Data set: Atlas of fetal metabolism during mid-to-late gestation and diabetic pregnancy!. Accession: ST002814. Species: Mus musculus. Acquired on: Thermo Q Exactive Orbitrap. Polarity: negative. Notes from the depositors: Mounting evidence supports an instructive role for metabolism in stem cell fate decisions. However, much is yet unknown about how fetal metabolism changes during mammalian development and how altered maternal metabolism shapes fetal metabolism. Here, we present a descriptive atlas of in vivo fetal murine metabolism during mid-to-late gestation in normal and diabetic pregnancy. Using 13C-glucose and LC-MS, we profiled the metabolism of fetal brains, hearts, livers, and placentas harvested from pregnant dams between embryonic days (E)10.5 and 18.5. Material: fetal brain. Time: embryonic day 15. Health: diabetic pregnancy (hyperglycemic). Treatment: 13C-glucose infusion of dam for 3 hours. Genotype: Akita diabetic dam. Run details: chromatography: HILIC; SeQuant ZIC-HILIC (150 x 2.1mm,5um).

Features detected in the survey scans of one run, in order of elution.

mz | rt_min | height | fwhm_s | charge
328.924 | 16.02 | 2.3e5 | 210 | -
134.959 | 16.02 | 4.3e4 | 329 | -
392.862 | 16.08 | 4.3e4 | 217 | 1
330.859 | 16.14 | 1.4e4 | 118 | -
154.958 | 16.25 | 5.2e4 | 241 | -
270.892 | 16.25 | 1.4e4 | 213 | -
182.898 | 16.31 | 8.4e4 | 52 | -
184.894 | 16.31 | 2.6e4 | 59 | -
408.900 | 16.31 | 1.6e4 | 143 | -
329.923 | 16.37 | 3.7e4 | 202 | -
315.884 | 16.37 | 1.9e4 | 213 | -
184.937 | 16.37 | 1.3e4 | 118 | -
172.969 | 16.43 | 2.3e5 | 241 | -
184.986 | 16.43 | 3.0e4 | 49 | -
251.946 | 16.43 | 2.8e4 | 234 | -
250.947 | 16.49 | 2.5e5 | 227 | -
182.991 | 16.49 | 8.8e4 | 90 | -
414.844 | 16.49 | 3.5e4 | 230 | -
152.970 | 16.49 | 1.3e4 | 274 | -
314.885 | 16.55 | 1.1e5 | 230 | -
212.949 | 16.55 | 1.5e4 | 160 | -
188.953 | 16.55 | 1.3e4 | 265 | -
276.925 | 16.61 | 1.7e4 | 167 | -
118.007 | 16.61 | 1.7e4 | 222 | -
152.982 | 16.61 | 1.6e4 | 216 | -
198.948 | 16.61 | 1.5e4 | 209 | -
214.933 | 16.61 | 1.4e4 | 251 | -
388.853 | 16.61 | 1.4e4 | 199 | -
232.948 | 16.66 | 1.7e4 | 135 | -
232.936 | 16.66 | 1.5e4 | 206 | -
498.826 | 16.66 | 1.4e4 | 202 | -
252.943 | 16.72 | 2.2e4 | 213 | -
141.965 | 16.72 | 1.6e4 | 295 | -
350.893 | 16.72 | 1.3e4 | 181 | -
182.956 | 16.78 | 7.9e4 | 155 | -
182.998 | 16.78 | 2.0e4 | 128 | -
255.918 | 16.83 | 2.0e4 | 199 | -
173.969 | 16.83 | 1.5e4 | 216 | -
182.937 | 16.95 | 8.6e4 | 21 | -
94.969 | 16.95 | 2.0e4 | 66 | -
123.945 | 16.95 | 1.7e4 | 90 | -
238.890 | 16.95 | 1.6e4 | 94 | -
372.875 | 17.01 | 2.2e4 | 195 | -
292.915 | 17.01 | 1.6e4 | 129 | -
254.918 | 17.06 | 1.5e5 | 223 | -
183.027 | 17.06 | 7.6e4 | 59 | -
184.988 | 17.06 | 3.1e4 | 76 | -
154.971 | 17.06 | 2.6e4 | 174 | -
95.003 | 17.06 | 1.7e4 | 56 | -
160.908 | 17.06 | 1.5e4 | 38 | -
156.907 | 17.12 | 3.9e4 | 45 | -
436.825 | 17.18 | 1.5e4 | 251 | -
158.907 | 17.18 | 1.4e4 | 52 | -
182.897 | 17.24 | 7.3e4 | 42 | -
354.877 | 17.24 | 7.1e4 | 202 | -
336.867 | 17.24 | 3.4e4 | 241 | -
320.890 | 17.30 | 2.1e4 | 59 | -
234.931 | 17.30 | 1.6e4 | 272 | -
194.963 | 17.30 | 1.3e4 | 139 | -
194.951 | 17.36 | 1.2e5 | 202 | -
135.044 | 17.36 | 1.5e4 | 262 | -
294.910 | 17.42 | 4.5e4 | 108 | -
182.982 | 17.42 | 1.6e4 | 83 | -
300.903 | 17.42 | 1.5e4 | 101 | -
290.028 | 17.47 | 3.7e4 | 292 | -
276.900 | 17.47 | 2.7e4 | 146 | -
280.904 | 17.47 | 1.9e4 | 289 | -
254.930 | 17.47 | 1.5e4 | 122 | -
182.935 | 17.64 | 8.8e4 | 35 | -
272.018 | 17.64 | 2.1e4 | 309 | -
222.914 | 17.70 | 1.0e5 | 282 | -
180.957 | 17.70 | 9.1e4 | 289 | 1
376.859 | 17.70 | 4.5e4 | 111 | -
234.944 | 17.70 | 4.4e4 | 59 | -
184.934 | 17.70 | 2.9e4 | 100 | -
288.886 | 17.70 | 2.7e4 | 52 | -
520.808 | 17.70 | 1.8e4 | 69 | -
206.936 | 17.70 | 1.7e4 | 205 | -
542.789 | 17.70 | 1.4e4 | 35 | -
189.957 | 17.70 | 1.3e4 | 289 | -
442.830 | 17.70 | 1.3e4 | 38 | -
342.872 | 17.76 | 3.0e4 | 35 | -
460.841 | 17.76 | 2.4e4 | 48 | -
288.894 | 17.76 | 2.2e4 | 227 | -
248.927 | 17.76 | 1.9e4 | 52 | -
323.873 | 17.76 | 1.7e4 | 34 | -
142.049 | 17.76 | 1.6e4 | 18 | -
247.911 | 17.76 | 1.3e4 | 42 | -
246.929 | 17.82 | 9.2e4 | 73 | -
312.010 | 17.82 | 5.8e4 | 62 | -
224.915 | 17.82 | 4.5e4 | 56 | -
306.896 | 17.82 | 2.6e4 | 76 | -
260.923 | 17.82 | 2.4e4 | 52 | -
328.878 | 17.88 | 6.4e4 | 48 | -
262.907 | 17.88 | 4.3e4 | 48 | -
300.915 | 17.88 | 3.8e4 | 41 | -
264.907 | 17.88 | 3.4e4 | 41 | -
146.964 | 17.88 | 3.2e4 | 21 | -
426.854 | 17.88 | 3.0e4 | 38 | -
316.892 | 17.88 | 2.2e4 | 52 | -
482.824 | 17.88 | 1.9e4 | 41 | -
355.877 | 17.88 | 1.7e4 | 52 | -
382.864 | 17.88 | 1.5e4 | 28 | -
286.921 | 17.88 | 1.5e4 | 31 | -
300.893 | 17.88 | 1.4e4 | 24 | -
343.869 | 17.88 | 1.4e4 | 31 | -
386.861 | 17.88 | 1.3e4 | 45 | -
266.928 | 17.94 | 1.0e5 | 55 | -
312.901 | 17.94 | 5.9e4 | 45 | -
394.849 | 17.94 | 5.1e4 | 31 | -
377.982 | 17.94 | 4.2e4 | 48 | -
352.893 | 17.94 | 3.7e4 | 41 | -
448.835 | 17.94 | 3.4e4 | 25 | -
418.865 | 17.94 | 3.3e4 | 21 | -
421.849 | 17.94 | 3.2e4 | 14 | -
434.841 | 17.94 | 3.2e4 | 24 | -
239.928 | 17.94 | 3.1e4 | 17 | -
378.872 | 17.94 | 2.5e4 | 35 | -
335.882 | 17.94 | 2.3e4 | 21 | -
500.811 | 17.94 | 2.2e4 | 17 | -
417.974 | 17.94 | 2.1e4 | 31 | -
368.867 | 17.94 | 2.1e4 | 28 | -
330.879 | 17.94 | 2.1e4 | 25 | -
454.838 | 17.94 | 2.0e4 | 28 | -
183.029 | 17.99 | 8.0e4 | 31 | -
291.894 | 17.99 | 6.4e4 | 27 | -
332.900 | 17.99 | 5.6e4 | 38 | -
250.920 | 17.99 | 4.8e4 | 20 | -
311.890 | 17.99 | 4.3e4 | 34 | -
306.921 | 17.99 | 3.9e4 | 31 | -
388.864 | 17.99 | 3.0e4 | 14 | -
370.871 | 17.99 | 2.6e4 | 24 | -
432.857 | 17.99 | 2.5e4 | 27 | -
436.843 | 17.99 | 2.3e4 | 20 | -
258.908 | 17.99 | 2.2e4 | 24 | -
238.912 | 17.99 | 2.1e4 | 14 | -
611.953 | 17.99 | 1.7e4 | 17 | -
372.892 | 18.05 | 8.4e4 | 24 | -
356.884 | 18.05 | 8.0e4 | 24 | 2
344.876 | 18.05 | 6.8e4 | 24 | -
438.863 | 18.05 | 6.5e4 | 31 | -
409.866 | 18.05 | 6.3e4 | 20 | -
336.887 | 18.05 | 6.0e4 | 20 | -
442.851 | 18.05 | 5.7e4 | 20 | -
495.833 | 18.05 | 5.5e4 | 24 | -
397.857 | 18.05 | 5.5e4 | 27 | -
303.901 | 18.05 | 5.5e4 | 20 | -
101.010 | 18.05 | 5.2e4 | 31 | -
478.856 | 18.05 | 4.7e4 | 24 | -
417.854 | 18.05 | 4.7e4 | 27 | -
101.979 | 18.05 | 3.5e4 | 45 | -
384.874 | 18.05 | 3.1e4 | 27 | -
320.902 | 18.05 | 2.8e4 | 17 | -
330.895 | 18.05 | 2.6e4 | 13 | -
283.905 | 18.05 | 2.6e4 | 24 | -
331.893 | 18.05 | 2.4e4 | 20 | -
416.862 | 18.05 | 2.2e4 | 17 | -
406.868 | 18.05 | 2.0e4 | 20 | -
513.820 | 18.05 | 2.0e4 | 24 | -
396.860 | 18.05 | 1.9e4 | 17 | -
410.366 | 18.05 | 1.4e4 | 17 | -
364.871 | 18.11 | 5.9e4 | 24 | -
538.818 | 18.11 | 5.4e4 | 24 | -
366.884 | 18.11 | 5.4e4 | 27 | -
452.851 | 18.11 | 5.4e4 | 24 | -
373.884 | 18.11 | 5.3e4 | 24 | -
389.869 | 18.11 | 5.2e4 | 24 | -
462.847 | 18.11 | 4.9e4 | 24 | -
515.829 | 18.11 | 4.9e4 | 24 | -
419.865 | 18.11 | 4.8e4 | 27 | -
450.840 | 18.11 | 4.7e4 | 24 | -
333.897 | 18.11 | 4.3e4 | 27 | -
386.879 | 18.11 | 4.3e4 | 24 | -
548.815 | 18.11 | 4.1e4 | 27 | -
485.836 | 18.11 | 4.0e4 | 24 | -
503.822 | 18.11 | 3.8e4 | 34 | -
556.803 | 18.11 | 3.7e4 | 27 | -
523.817 | 18.11 | 3.3e4 | 31 | -
346.887 | 18.11 | 3.2e4 | 20 | -
611.796 | 18.11 | 3.1e4 | 24 | -
470.836 | 18.11 | 2.7e4 | 24 | -
576.799 | 18.11 | 2.5e4 | 24 | -
674.771 | 18.11 | 2.3e4 | 20 | -
313.901 | 18.11 | 2.0e4 | 34 | -
94.982 | 18.11 | 1.8e4 | 55 | -
158.125 | 18.11 | 1.6e4 | 501 | -
484.849 | 18.16 | 1.2e5 | 34 | -
277.924 | 18.16 | 1.0e5 | 34 | -
314.899 | 18.16 | 8.5e4 | 27 | -
601.802 | 18.16 | 8.2e4 | 24 | -
182.898 | 18.16 | 8.1e4 | 65 | -
505.832 | 18.16 | 6.4e4 | 24 | -
652.788 | 18.16 | 5.0e4 | 24 | -
399.869 | 18.16 | 4.4e4 | 27 | -
644.783 | 18.16 | 3.9e4 | 17 | -
560.313 | 18.16 | 3.9e4 | 20 | 2
613.296 | 18.16 | 3.7e4 | 20 | 2
568.811 | 18.16 | 3.6e4 | 17 | -
343.895 | 18.16 | 3.3e4 | 34 | -
472.848 | 18.16 | 3.1e4 | 27 | -
295.404 | 18.16 | 2.9e4 | 27 | -
184.894 | 18.16 | 2.8e4 | 124 | -
184.951 | 18.16 | 2.7e4 | 218 | -
555.809 | 18.16 | 2.7e4 | 13 | -
439.861 | 18.16 | 2.4e4 | 17 | -
230.985 | 18.16 | 1.7e4 | 505 | -
579.808 | 18.22 | 2.3e5 | 24 | 1
546.822 | 18.22 | 2.0e5 | 27 | -
738.754 | 18.22 | 1.5e5 | 17 | 1
654.785 | 18.22 | 1.5e5 | 20 | 1
791.736 | 18.22 | 1.1e5 | 17 | -
401.368 | 18.22 | 9.8e4 | 24 | -
368.382 | 18.22 | 8.8e4 | 27 | 2
526.825 | 18.22 | 8.7e4 | 20 | -
348.386 | 18.22 | 7.9e4 | 27 | 2
844.720 | 18.22 | 7.6e4 | 17 | -
100.987 | 18.22 | 7.0e4 | 38 | -
683.436 | 18.22 | 7.0e4 | 17 | -
802.737 | 18.22 | 6.5e4 | 24 | -
760.748 | 18.22 | 6.3e4 | 20 | -
897.702 | 18.22 | 6.3e4 | 17 | -
707.766 | 18.22 | 6.3e4 | 20 | -
754.079 | 18.22 | 6.2e4 | 17 | -
866.712 | 18.22 | 5.4e4 | 20 | -
666.278 | 18.22 | 4.9e4 | 20 | 2
643.794 | 18.22 | 4.9e4 | 20 | -
590.813 | 18.22 | 4.6e4 | 20 | -
749.759 | 18.22 | 4.4e4 | 17 | -
558.815 | 18.22 | 4.2e4 | 24 | -
719.260 | 18.22 | 4.1e4 | 14 | 2
813.729 | 18.22 | 4.0e4 | 24 | -
855.720 | 18.22 | 3.9e4 | 14 | -
767.411 | 18.22 | 3.6e4 | 17 | -
580.309 | 18.22 | 3.3e4 | 17 | 2
715.751 | 18.22 | 3.1e4 | 20 | -
950.684 | 18.22 | 3.1e4 | 17 | -
817.393 | 18.22 | 2.9e4 | 14 | -
655.286 | 18.22 | 2.7e4 | 20 | 2
123.001 | 18.22 | 2.3e4 | 20 | -
864.709 | 18.22 | 2.1e4 | 17 | -
772.242 | 18.22 | 2.0e4 | 14 | 2
94.954 | 18.22 | 1.9e4 | 303 | -
114.956 | 18.22 | 1.9e4 | 83 | -
717.760 | 18.22 | 1.8e4 | 17 | -
843.379 | 18.22 | 1.8e4 | 14 | -
142.049 | 18.22 | 1.8e4 | 24 | -
431.866 | 18.22 | 1.6e4 | 13 | -
588.793 | 18.22 | 1.5e4 | 24 | -
685.771 | 18.27 | 1.6e5 | 24 | 1
200.956 | 18.27 | 1.6e5 | 62 | -
134.984 | 18.27 | 1.5e5 | 38 | -
632.789 | 18.27 | 1.5e5 | 24 | 1
771.740 | 18.27 | 1.3e5 | 24 | 1
100.995 | 18.27 | 1.3e5 | 21 | -
100.972 | 18.27 | 1.2e5 | 14 | -
378.884 | 18.27 | 1.1e5 | 31 | -
100.988 | 18.27 | 9.5e4 | 28 | -
908.703 | 18.27 | 9.2e4 | 24 | -
268.923 | 18.27 | 8.9e4 | 31 | -
453.848 | 18.27 | 8.0e4 | 27 | -
122.980 | 18.27 | 7.9e4 | 24 | -
122.950 | 18.27 | 7.4e4 | 14 | -
160.963 | 18.27 | 7.1e4 | 34 | -
877.703 | 18.27 | 6.4e4 | 17 | -
696.774 | 18.27 | 6.3e4 | 20 | -
178.974 | 18.27 | 5.8e4 | 48 | -
147.961 | 18.27 | 4.9e4 | 28 | -
686.273 | 18.27 | 4.7e4 | 17 | 2
732.090 | 18.27 | 4.5e4 | 17 | -
983.668 | 18.27 | 4.1e4 | 17 | -
100.988 | 18.27 | 3.6e4 | 34 | -
440.884 | 18.27 | 3.5e4 | 31 | -
188.965 | 18.27 | 3.5e4 | 21 | -
122.970 | 18.27 | 3.2e4 | 28 | -
591.800 | 18.27 | 3.1e4 | 20 | -
164.977 | 18.27 | 2.6e4 | 17 | -
140.958 | 18.27 | 2.5e4 | 14 | -
739.257 | 18.27 | 2.5e4 | 14 | 2
768.734 | 18.27 | 2.5e4 | 24 | -
184.953 | 18.27 | 2.4e4 | 177 | -
633.292 | 18.27 | 2.2e4 | 17 | 2
292.908 | 18.27 | 2.2e4 | 48 | -
293.919 | 18.27 | 2.0e4 | 31 | -
664.778 | 18.27 | 1.9e4 | 20 | -
204.969 | 18.27 | 1.9e4 | 17 | -
150.961 | 18.27 | 1.8e4 | 14 | -
91.030 | 18.27 | 1.8e4 | 48 | -
145.021 | 18.27 | 1.7e4 | 17 | -
237.133 | 18.27 | 1.3e4 | 21 | -
145.982 | 18.33 | 2.1e5 | 28 | -
96.987 | 18.33 | 1.8e5 | 28 | -
182.954 | 18.33 | 8.6e4 | 201 | -
237.931 | 18.33 | 6.7e4 | 27 | -
246.941 | 18.33 | 5.2e4 | 24 | -
124.000 | 18.33 | 5.2e4 | 28 | -
187.954 | 18.33 | 4.8e4 | 21 | -
356.902 | 18.33 | 4.8e4 | 34 | -
165.972 | 18.33 | 4.3e4 | 28 | -
99.041 | 18.33 | 3.4e4 | 31 | -
852.710 | 18.33 | 3.2e4 | 21 | -
253.926 | 18.33 | 3.2e4 | 31 | -
168.971 | 18.33 | 2.2e4 | 17 | -
100.000 | 18.39 | 1.4e5 | 31 | -
100.973 | 18.39 | 1.2e5 | 28 | -
620.781 | 18.39 | 1.1e5 | 17 | -
673.762 | 18.39 | 1.1e5 | 11 | -
726.745 | 18.39 | 9.2e4 | 11 | -
746.744 | 18.39 | 7.6e4 | 21 | -
122.952 | 18.39 | 6.9e4 | 18 | -
693.759 | 18.39 | 6.7e4 | 11 | -
567.799 | 18.39 | 6.6e4 | 17 | -
122.971 | 18.39 | 6.4e4 | 28 | -
640.776 | 18.39 | 6.1e4 | 17 | -
662.771 | 18.39 | 5.8e4 | 24 | -
779.727 | 18.39 | 5.1e4 | 17 | -
461.835 | 18.39 | 5.1e4 | 14 | -
82.973 | 18.39 | 4.7e4 | 44 | -
609.787 | 18.39 | 4.6e4 | 27 | -
143.031 | 18.39 | 4.2e4 | 34 | -
188.910 | 18.39 | 3.4e4 | 21 | -
100.970 | 18.39 | 3.3e4 | 28 | -
905.689 | 18.39 | 3.2e4 | 17 | -
799.725 | 18.39 | 3.2e4 | 21 | 1
924.674 | 18.39 | 3.1e4 | 24 | -
81.989 | 18.39 | 3.0e4 | 28 | -
228.956 | 18.39 | 3.0e4 | 21 | -
409.355 | 18.39 | 2.9e4 | 24 | -
832.709 | 18.39 | 2.9e4 | 21 | -
188.947 | 18.39 | 2.9e4 | 17 | -
704.761 | 18.39 | 2.8e4 | 24 | -
184.994 | 18.39 | 2.6e4 | 24 | -
122.960 | 18.39 | 2.2e4 | 21 | -
99.005 | 18.39 | 2.0e4 | 38 | -
144.993 | 18.39 | 1.8e4 | 31 | -
127.013 | 18.39 | 1.4e4 | 525 | -
355.871 | 18.45 | 2.3e5 | 18 | -
628.768 | 18.45 | 1.8e5 | 14 | -
456.833 | 18.45 | 1.8e5 | 14 | -
375.868 | 18.45 | 1.8e5 | 18 | -
522.804 | 18.45 | 1.6e5 | 14 | -
840.696 | 18.45 | 1.4e5 | 14 | -
100.996 | 18.45 | 1.1e5 | 28 | -
734.732 | 18.45 | 9.9e4 | 10 | -
562.796 | 18.45 | 8.3e4 | 14 | -
500.823 | 18.45 | 7.0e4 | 14 | -
100.981 | 18.45 | 6.9e4 | 17 | -
946.660 | 18.45 | 6.8e4 | 14 | -
122.981 | 18.45 | 6.4e4 | 21 | -
84.989 | 18.45 | 2.5e4 | 31 | -
376.866 | 18.45 | 2.2e4 | 31 | -
288.895 | 18.51 | 1.6e5 | 17 | -
246.903 | 18.51 | 6.3e4 | 17 | -
312.874 | 18.51 | 3.7e4 | 14 | -
448.788 | 18.56 | 2.3e5 | 10 | -
178.933 | 18.56 | 8.3e4 | 27 | -
187.933 | 18.56 | 7.1e4 | 27 | -
388.851 | 18.56 | 6.4e4 | 14 | -
328.848 | 18.56 | 5.6e4 | 14 | -
266.913 | 18.56 | 4.2e4 | 17 | -
282.902 | 18.56 | 2.3e4 | 14 | -
382.817 | 18.62 | 1.8e5 | 17 | -
426.806 | 18.62 | 7.5e4 | 10 | -
216.930 | 18.62 | 5.3e4 | 45 | -
184.934 | 18.62 | 4.5e4 | 31 | -
466.760 | 18.62 | 3.4e4 | 14 | -
406.822 | 18.62 | 3.0e4 | 17 | -
306.866 | 18.62 | 3.0e4 | 24 | -
269.879 | 18.62 | 2.9e4 | 24 | -
304.868 | 18.68 | 2.2e5 | 27 | -
464.762 | 18.68 | 1.5e5 | 20 | -
442.780 | 18.68 | 1.1e5 | 31 | -
404.824 | 18.68 | 1.0e5 | 24 | -
262.877 | 18.68 | 9.9e4 | 34 | -
344.822 | 18.68 | 8.1e4 | 31 | -
564.718 | 18.68 | 7.0e4 | 14 | -
244.931 | 18.68 | 6.8e4 | 38 | -
602.673 | 18.68 | 5.5e4 | 14 | -
504.780 | 18.68 | 5.4e4 | 24 | -
138.957 | 18.68 | 4.6e4 | 34 | -
160.940 | 18.68 | 4.4e4 | 34 | -
138.896 | 18.68 | 3.9e4 | 27 | -
520.727 | 18.68 | 2.9e4 | 14 | -
360.835 | 18.68 | 2.8e4 | 24 | -
166.934 | 18.68 | 2.6e4 | 34 | -
163.935 | 18.68 | 2.2e4 | 34 | -
366.868 | 18.68 | 2.1e4 | 14 | -
398.790 | 18.73 | 1.5e5 | 34 | -
480.736 | 18.73 | 1.5e5 | 38 | -
161.956 | 18.73 | 1.2e5 | 31 | -
72.962 | 18.73 | 9.2e4 | 10 | -
580.692 | 18.73 | 6.8e4 | 48 | -
482.734 | 18.73 | 6.0e4 | 34 | -
158.949 | 18.73 | 5.9e4 | 27 | -
116.940 | 18.73 | 5.3e4 | 20 | -
542.736 | 18.73 | 4.7e4 | 31 | -
400.788 | 18.73 | 4.4e4 | 27 | -
618.647 | 18.73 | 4.1e4 | 45 | -
284.885 | 18.73 | 4.0e4 | 31 | -
642.691 | 18.73 | 3.8e4 | 35 | -
582.689 | 18.73 | 3.5e4 | 42 | -
